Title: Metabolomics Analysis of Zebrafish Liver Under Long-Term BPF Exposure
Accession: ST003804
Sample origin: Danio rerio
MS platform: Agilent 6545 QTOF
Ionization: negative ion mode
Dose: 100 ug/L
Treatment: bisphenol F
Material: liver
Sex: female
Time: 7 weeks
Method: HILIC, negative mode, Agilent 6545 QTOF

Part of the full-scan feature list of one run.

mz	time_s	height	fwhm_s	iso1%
237.1	305	4.3e2	37	-
143.1	305	3.5e2	6	-
173.0	306	5.6e3	27	10
311.1	306	3.5e2	19	-
171.0	307	5.4e2	78	-
187.1	308	4.0e2	6	-
310.1	308	3.7e2	6	-
337.9	309	1.4e3	185	-
140.1	309	4.7e2	32	-
560.9	309	4.0e2	93	-
272.9	309	3.5e2	10	-
131.0	310	4.0e2	5	-
194.9	311	1.5e3	32	-
232.9	311	6.6e2	16	-
184.1	311	4.9e2	84	-
88.0	312	4.6e2	6	-
173.0	314	5.0e3	19	10
154.9	314	9.7e2	19	-
169.1	314	4.5e2	23	-
95.0	315	1.1e4	106	-
293.2	315	4.1e2	17	-
165.0	316	3.4e3	9	-
140.1	316	4.5e2	35	-
175.0	317	4.0e2	24	-
280.1	319	6.5e2	8	-
180.1	320	1.3e3	10	-
309.0	321	2.3e3	10	14
135.0	322	4.7e4	9	3
239.0	322	9.6e2	10	-
335.0	322	7.2e2	10	-
317.0	322	4.1e2	7	-
101.0	323	4.7e2	17	-
105.9	323	3.5e2	12	-
387.0	324	4.7e2	8	-
315.1	324	4.0e2	6	-
303.1	326	5.6e2	6	-
167.0	327	5.9e3	8	-
186.0	327	6.3e2	8	-
335.1	328	9.0e2	6	-
174.0	329	6.7e2	11	-
